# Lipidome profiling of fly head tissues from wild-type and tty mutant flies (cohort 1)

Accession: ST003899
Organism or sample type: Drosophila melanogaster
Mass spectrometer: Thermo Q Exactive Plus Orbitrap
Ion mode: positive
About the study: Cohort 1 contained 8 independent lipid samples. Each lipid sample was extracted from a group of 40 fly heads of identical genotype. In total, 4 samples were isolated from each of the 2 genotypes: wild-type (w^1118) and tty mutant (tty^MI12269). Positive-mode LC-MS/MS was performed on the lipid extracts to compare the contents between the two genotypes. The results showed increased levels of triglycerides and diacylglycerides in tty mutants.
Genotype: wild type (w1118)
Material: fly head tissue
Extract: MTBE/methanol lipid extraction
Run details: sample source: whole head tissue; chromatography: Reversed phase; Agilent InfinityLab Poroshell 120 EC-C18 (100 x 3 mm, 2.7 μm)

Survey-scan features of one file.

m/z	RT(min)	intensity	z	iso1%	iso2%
623.349	9.76	1.4e5	1	43	-
1003.574	9.76	4.9e4	-	-	-
959.610	9.77	2.9e5	1	57	19
353.130	9.77	2.0e5	1	25	9
518.264	9.77	1.7e5	1	28	-
578.277	9.77	1.0e5	1	34	-
332.201	9.77	1.0e5	-	-	-
346.216	9.78	2.9e5	1	27	-
462.298	9.78	1.2e5	1	32	-
639.321	9.78	7.4e4	1	46	-
309.279	9.78	5.4e4	-	-	-
374.248	9.79	7.3e4	-	-	-
359.222	9.79	6.6e4	-	-	-
402.279	9.79	6.0e4	-	-	-
524.272	9.80	3.2e5	-	-	-
388.263	9.80	5.9e4	-	-	-
468.309	9.81	3.5e5	1	29	-
499.282	9.82	4.9e4	-	-	-
525.276	9.84	8.1e4	-	-	-
628.499	9.85	6.2e4	-	-	-
310.217	9.85	5.4e4	-	-	-
587.355	9.86	8.6e4	-	-	-
650.439	9.86	5.8e4	-	-	-
330.272	9.87	5.8e4	-	-	-
394.353	9.88	2.0e5	1	26	-
351.251	9.89	2.3e5	1	19	-
420.332	9.89	1.5e5	1	26	-
311.258	9.89	1.4e5	-	-	-
429.377	9.90	2.6e5	-	-	-
329.269	9.90	2.6e5	-	-	-
379.238	9.90	1.5e5	-	-	-
481.294	9.90	1.0e5	-	-	-
324.290	9.90	6.8e4	-	-	-
303.232	9.90	5.7e4	-	-	-
554.176	9.91	1.3e5	-	-	-
608.393	9.91	6.3e4	1	46	-
715.312	9.91	5.5e4	-	-	-
309.240	9.92	1.2e5	1	25	-
346.295	9.92	1.0e5	-	-	-
504.368	9.92	6.1e4	1	32	-
315.232	9.97	1.7e5	-	-	-
440.314	9.97	9.9e4	-	-	-
371.352	9.97	9.6e4	-	-	-
355.070	9.97	8.7e4	1	23	21
476.337	9.97	5.2e4	-	-	-
490.290	9.97	5.0e4	-	-	-
584.473	9.98	8.6e4	1	39	-
374.363	10.00	9.8e4	-	-	-
350.327	10.00	1.3e5	-	-	-
393.334	10.00	1.1e5	1	27	-
329.190	10.00	5.2e4	-	-	-
511.318	10.01	2.2e5	1	27	-
359.273	10.01	9.5e4	1	27	-
339.251	10.01	6.9e4	1	21	-
489.336	10.02	2.9e5	-	-	-
333.300	10.04	9.3e4	-	-	-
490.339	10.05	1.0e5	1	18	-
392.310	10.05	9.1e4	-	-	-
539.352	10.06	8.2e4	-	-	-
454.389	10.06	5.3e4	1	35	-
412.295	10.06	8.1e4	1	27	36
390.313	10.07	2.8e5	1	42	7
353.341	10.07	2.1e5	1	26	-
540.447	10.07	1.1e5	-	-	-
386.363	10.07	9.3e4	1	24	-
369.336	10.08	1.0e5	-	-	-
351.326	10.08	8.5e4	-	-	-
561.334	10.09	5.5e4	1	36	-
337.271	10.11	1.0e5	-	-	-
313.159	10.12	5.7e4	-	-	-
355.284	10.12	1.8e5	-	-	-
354.337	10.12	1.3e5	-	-	-
686.358	10.13	9.8e4	-	-	-
670.326	10.13	6.0e4	-	-	-
496.421	10.14	1.4e5	1	30	-
318.300	10.14	1.2e5	1	23	-
317.269	10.14	6.3e4	-	-	-
331.201	10.15	5.7e4	-	-	-
581.230	10.16	6.1e4	1	60	-
331.205	10.16	5.5e4	-	-	-
466.329	10.17	5.2e4	-	-	-
670.824	10.18	8.0e4	2	65	-
697.382	10.18	7.7e4	-	-	-
370.368	10.18	5.6e4	-	-	-
710.394	10.19	5.6e5	1	42	10
315.253	10.19	1.9e5	1	22	24
695.358	10.19	1.4e5	1	35	-
301.293	10.19	7.3e4	-	-	-
697.363	10.19	4.7e5	1	42	10
852.354	10.19	3.9e5	1	54	-
972.481	10.19	3.4e5	2	108	-
659.788	10.19	1.9e5	-	-	-
300.290	10.19	1.6e5	-	-	-
974.958	10.19	9.6e4	2	112	-
634.408	10.19	5.8e4	-	-	-
752.441	10.19	5.4e4	-	-	-
330.198	10.20	1.9e5	-	-	-
372.311	10.20	1.9e5	1	18	-
452.394	10.20	1.6e5	-	-	-
316.285	10.20	1.5e5	1	23	-
353.187	10.20	1.0e5	-	-	-
977.436	10.20	8.7e4	-	-	-
645.819	10.20	7.9e4	2	87	-
369.161	10.20	7.8e4	-	-	-
322.271	10.20	5.8e4	-	-	-
582.247	10.20	5.3e4	-	-	-
348.232	10.21	5.5e5	1	31	-
337.273	10.21	5.1e4	-	-	-
335.222	10.22	1.0e5	1	26	-
744.264	10.22	7.5e4	-	-	-
515.351	10.23	4.3e5	1	29	5
696.378	10.23	1.7e5	-	-	-
377.266	10.23	1.5e5	-	-	-
494.324	10.23	9.0e4	-	-	-
581.243	10.24	7.2e4	-	-	-
977.938	10.24	7.2e4	-	-	-
562.374	10.24	6.5e4	1	45	-
383.352	10.24	5.9e4	-	-	-
934.358	10.24	5.8e4	-	-	-
309.276	10.25	3.4e5	1	17	-
854.361	10.25	6.2e4	-	-	-
385.288	10.26	1.3e5	-	-	-
304.321	10.26	1.1e5	-	-	-
430.340	10.26	7.7e4	-	-	-
537.333	10.27	2.8e5	1	28	-
525.156	10.27	5.9e4	-	-	-
525.375	10.29	3.7e5	1	17	-
546.353	10.29	1.5e5	1	30	-
442.389	10.29	6.1e4	-	-	-
427.389	10.29	5.3e4	-	-	-
898.396	10.30	5.3e4	-	-	-
429.336	10.31	3.0e5	-	-	-
505.473	10.31	1.3e5	1	40	-
375.310	10.31	5.5e4	-	-	-
376.342	10.32	1.3e5	-	-	-
400.379	10.32	5.4e4	-	-	-
669.331	10.33	7.8e4	-	-	-
363.228	10.33	6.6e4	-	-	-
357.384	10.33	4.9e4	-	-	-
305.248	10.34	9.8e4	1	33	-
443.352	10.35	9.3e4	-	-	-
408.368	10.36	1.5e5	-	-	-
330.300	10.36	8.6e4	-	-	-
504.461	10.39	2.3e5	1	19	-
499.339	10.39	7.3e4	-	-	-
371.101	10.39	6.0e4	-	-	-
526.288	10.40	2.3e5	1	26	-
336.326	10.42	9.5e4	-	-	-
963.641	10.42	6.0e4	1	45	-
326.305	10.43	3.6e5	1	20	-
408.360	10.43	6.8e4	-	-	-
464.314	10.43	6.7e4	-	-	-
494.173	10.43	6.6e4	1	35	-
442.417	10.43	6.2e4	-	-	-
394.345	10.44	7.2e4	-	-	-
445.331	10.44	6.8e4	-	-	-
348.287	10.45	6.5e4	-	-	-
520.280	10.47	6.1e4	-	-	-
441.413	10.48	4.0e5	-	-	-
332.280	10.48	7.8e4	-	-	-
375.305	10.49	7.1e4	-	-	-
638.337	10.49	6.6e4	-	-	-
643.293	10.50	5.6e4	-	-	-
708.416	10.51	6.6e4	-	-	-
564.352	10.51	7.7e4	1	20	-
541.367	10.52	4.2e5	1	33	-
320.259	10.52	5.3e4	-	-	-
411.304	10.53	1.0e5	1	34	-
621.311	10.54	5.6e5	1	36	-
302.217	10.54	2.8e5	1	9	-
563.349	10.54	2.4e5	-	-	-
367.336	10.54	1.7e5	-	-	-
317.188	10.54	1.3e5	-	-	-
451.318	10.54	8.6e4	-	-	-
427.321	10.56	1.6e5	1	34	-
313.274	10.57	5.2e5	-	-	-
462.357	10.57	1.1e5	1	34	-
348.311	10.59	3.6e5	1	22	-
348.275	10.59	1.3e5	-	-	-
467.313	10.59	1.2e5	1	30	-
508.340	10.59	1.2e5	1	31	-
323.196	10.59	1.2e5	1	18	-
722.431	10.59	7.6e4	1	54	-
369.240	10.59	6.1e4	-	-	-
329.190	10.60	8.2e4	1	25	-
395.331	10.61	4.1e5	-	-	-
436.342	10.61	6.1e4	1	35	-
443.316	10.62	1.9e5	-	-	-
314.277	10.62	1.0e5	-	-	-
628.195	10.62	6.7e4	1	46	-
353.151	10.62	6.5e4	1	28	-
361.180	10.63	3.9e5	1	29	4
343.169	10.63	3.9e5	1	28	-
399.136	10.63	9.6e4	-	-	-
309.164	10.63	9.4e4	1	27	-
349.237	10.63	2.1e5	1	23	-
383.162	10.63	1.2e5	1	27	-
368.339	10.63	5.2e4	-	-	-
444.319	10.64	6.2e4	-	-	-
654.368	10.64	5.3e4	1	37	-
377.320	10.65	1.7e5	1	27	-
396.334	10.65	1.4e5	1	14	-
314.305	10.65	7.9e4	-	-	-
358.332	10.65	5.9e4	-	-	-
339.290	10.66	1.1e5	1	23	-
304.261	10.67	3.0e5	1	20	-
320.316	10.69	7.9e4	1	22	-
404.159	10.69	6.7e4	1	28	23
439.378	10.71	5.3e4	-	-	-
303.289	10.72	1.6e5	1	24	-
353.200	10.72	7.5e4	1	18	-
456.405	10.73	4.7e5	1	27	-
309.279	10.73	1.0e5	-	-	-
375.182	10.74	6.7e4	1	19	-
357.300	10.75	2.1e5	1	24	-
379.336	10.77	2.9e5	-	-	-
517.473	10.77	2.6e5	-	-	-
374.327	10.77	1.4e5	-	-	-
554.382	10.77	9.3e4	-	-	-
364.344	10.78	2.1e5	1	22	-
381.371	10.78	1.9e5	1	24	-
379.282	10.78	1.8e5	-	-	-
386.326	10.80	1.9e5	1	26	-
368.425	10.80	8.0e4	1	26	-
346.332	10.80	5.8e4	-	-	-
496.340	10.82	5.6e4	1	34	-
518.477	10.83	9.6e4	1	17	-
380.339	10.83	8.6e4	1	17	-
425.305	10.83	6.7e4	-	-	-
470.351	10.83	1.2e5	-	-	-
424.415	10.83	5.5e4	-	-	-
346.295	10.84	6.2e4	-	-	-
512.309	10.86	1.4e5	1	26	-
337.271	10.86	6.9e4	-	-	-
604.472	10.86	6.5e4	1	38	-
491.330	10.87	1.7e5	1	15	-
381.352	10.87	1.2e5	1	38	-
562.425	10.87	5.2e4	1	39	-
387.304	10.89	1.7e5	1	25	-
539.349	10.89	4.3e5	1	31	5
487.447	10.90	1.9e5	-	-	-
323.295	10.90	1.4e5	-	-	-
327.326	10.91	8.0e4	-	-	-
474.435	10.92	9.1e4	-	-	-
361.331	10.94	6.7e4	-	-	-
355.284	10.96	5.3e4	-	-	-
378.358	10.97	7.2e4	-	-	-
580.398	11.02	9.7e4	1	36	-
630.488	11.04	5.8e4	1	42	-
360.311	11.05	2.1e5	1	22	-
319.203	11.05	1.5e5	1	24	11
401.198	11.05	6.8e4	1	27	-
323.256	11.05	5.8e4	-	-	-
588.441	11.05	5.1e4	1	28	-
637.306	11.06	5.4e5	1	38	10
565.365	11.06	4.0e5	1	33	5
328.321	11.06	2.2e5	1	22	-
413.320	11.06	1.8e5	1	26	-
337.167	11.06	9.9e4	-	-	-
379.216	11.06	9.6e4	1	23	-
395.389	11.06	5.4e4	-	-	-
725.414	11.06	5.4e4	-	-	-
533.504	11.07	9.3e4	1	42	-
443.352	11.07	5.4e4	-	-	-
512.395	11.07	5.3e4	-	-	-
572.353	11.07	5.1e4	1	46	-
325.212	11.08	3.9e5	1	23	-
319.195	11.08	6.8e4	-	-	-
605.452	11.08	5.8e4	-	-	-
330.113	11.09	8.3e4	-	-	-
531.489	11.10	4.3e5	1	40	-
301.293	11.10	6.0e4	-	-	-
353.266	11.11	3.4e5	1	21	-
464.295	11.11	2.4e5	1	36	8
441.219	11.11	1.3e5	1	33	-
305.245	11.11	1.1e5	-	-	-
436.264	11.11	8.4e4	1	36	-
568.192	11.11	5.4e4	1	43	-
506.342	11.13	8.0e4	1	43	-
337.308	11.15	1.0e5	1	22	-
519.489	11.15	3.9e5	1	38	8
300.290	11.15	1.2e5	-	-	-
350.306	11.16	7.9e4	1	30	-
424.283	11.16	5.8e4	-	-	-
408.309	11.17	3.5e5	1	29	-
360.347	11.17	1.7e5	-	-	-
459.416	11.17	6.6e4	1	28	-
341.269	11.17	5.2e4	-	-	-
473.432	11.18	4.1e5	-	-	-
431.385	11.18	3.9e5	1	29	4
393.315	11.18	1.2e5	1	29	-
487.447	11.19	2.1e5	1	34	-
417.369	11.19	7.3e4	1	28	-
474.435	11.22	1.1e5	-	-	-
436.400	11.22	9.7e4	-	-	-
510.356	11.26	2.8e5	-	-	-
423.344	11.27	7.9e4	-	-	-
351.323	11.27	5.0e5	1	24	-
623.448	11.27	8.1e4	-	-	-
511.359	11.28	7.9e4	1	22	-
346.368	11.29	2.8e5	1	21	-
374.327	11.30	1.3e5	1	21	-
532.338	11.30	6.8e4	1	28	-
384.355	11.30	5.2e4	-	-	-
923.324	11.31	2.7e5	1	69	-
434.376	11.34	1.2e5	-	-	-
925.330	11.34	5.8e4	1	39	-
958.457	11.34	2.4e5	1	64	20
622.444	11.34	2.4e5	-	-	-
383.352	11.34	1.9e5	-	-	-
944.443	11.34	7.4e4	1	55	-
486.371	11.34	6.3e4	-	-	-
336.334	11.34	5.2e4	-	-	-
411.300	11.35	2.1e5	1	25	28
907.851	11.35	2.0e5	1	31	-
375.305	11.35	1.3e5	1	30	-
943.421	11.35	1.2e5	1	56	-
371.308	11.35	8.5e4	-	-	-
693.455	11.35	6.6e4	-	-	-
918.888	11.35	5.9e4	2	93	-
418.389	11.35	5.8e4	-	-	-
389.318	11.36	4.7e5	1	31	-
406.345	11.36	4.2e5	1	27	31
916.410	11.36	3.2e5	1	55	19
334.310	11.36	3.0e5	1	29	-
582.413	11.36	2.3e5	1	37	9
306.277	11.36	1.0e5	-	-	-
526.410	11.36	9.3e4	1	43	-
315.232	11.36	9.1e4	1	23	-
500.386	11.36	7.5e4	1	32	-
399.266	11.36	7.4e4	1	40	-
916.912	11.36	5.4e4	-	-	-
399.326	11.36	5.2e4	-	-	-
902.896	11.37	4.4e5	1	26	-
904.872	11.37	3.4e5	2	114	-
335.331	11.37	1.9e5	-	-	-
688.499	11.37	1.6e5	1	44	-
317.320	11.37	1.0e5	-	-	-
356.292	11.37	6.3e4	-	-	-
454.867	11.37	5.0e4	-	-	-
301.211	11.38	3.9e5	-	-	-
587.368	11.38	6.4e4	-	-	-
391.315	11.39	1.4e5	-	-	-
450.279	11.40	1.1e5	-	-	-
906.405	11.40	5.0e4	-	-	-
343.284	11.40	1.8e5	1	26	-
467.409	11.40	1.1e5	1	36	-
365.266	11.40	9.4e4	-	-	-
415.273	11.40	9.4e4	1	33	-
433.282	11.40	5.6e4	-	-	-
366.139	11.40	5.2e4	-	-	-
309.315	11.40	5.0e4	-	-	-
332.292	11.41	4.1e5	1	23	-
478.178	11.41	3.2e5	1	28	22
580.397	11.42	1.7e5	1	35	-
355.216	11.42	1.6e5	1	23	-
375.157	11.42	1.0e5	-	-	-
371.101	11.42	1.0e5	-	-	-
377.197	11.42	6.8e4	-	-	-
702.515	11.42	5.6e4	1	45	-
459.353	11.42	5.2e4	-	-	-
411.326	11.43	3.2e5	-	-	-
365.136	11.43	2.1e5	-	-	-
488.446	11.43	8.3e4	1	41	-
402.338	11.44	3.3e5	1	25	-
335.255	11.44	1.0e5	1	22	-
355.368	11.44	7.7e4	1	27	-
355.252	11.44	5.7e4	-	-	-
337.105	11.45	1.8e5	-	-	-
342.308	11.45	1.7e5	-	-	-
404.373	11.45	9.1e4	-	-	-
546.508	11.45	7.9e4	-	-	-
330.300	11.45	5.8e4	-	-	-
390.358	11.45	5.4e4	-	-	-
446.363	11.46	3.0e5	-	-	-
437.287	11.46	2.3e5	1	25	-
407.294	11.46	1.5e5	-	-	-
302.215	11.46	7.7e4	-	-	-
425.305	11.46	8.1e4	1	30	-
397.271	11.46	7.2e4	-	-	-
554.405	11.46	6.6e4	-	-	-
365.302	11.46	5.7e4	-	-	-
451.318	11.47	2.6e5	-	-	-
545.504	11.47	2.0e5	-	-	-
412.329	11.47	9.7e4	-	-	-
447.366	11.48	1.1e5	-	-	-
311.306	11.49	5.0e4	-	-	-
355.284	11.50	7.3e4	-	-	-
672.505	11.52	9.7e4	1	45	-
452.322	11.52	8.2e4	-	-	-
430.340	11.52	6.1e4	-	-	-
401.342	11.53	9.7e4	-	-	-
474.394	11.53	8.9e4	-	-	-
337.310	11.53	5.8e4	-	-	-
772.497	11.53	5.1e4	1	57	-
392.373	11.53	9.0e4	1	20	-
551.425	11.53	5.1e4	1	54	-
377.320	11.54	5.2e5	1	33	5
429.336	11.54	1.9e5	-	-	-
460.363	11.54	1.6e5	-	-	-
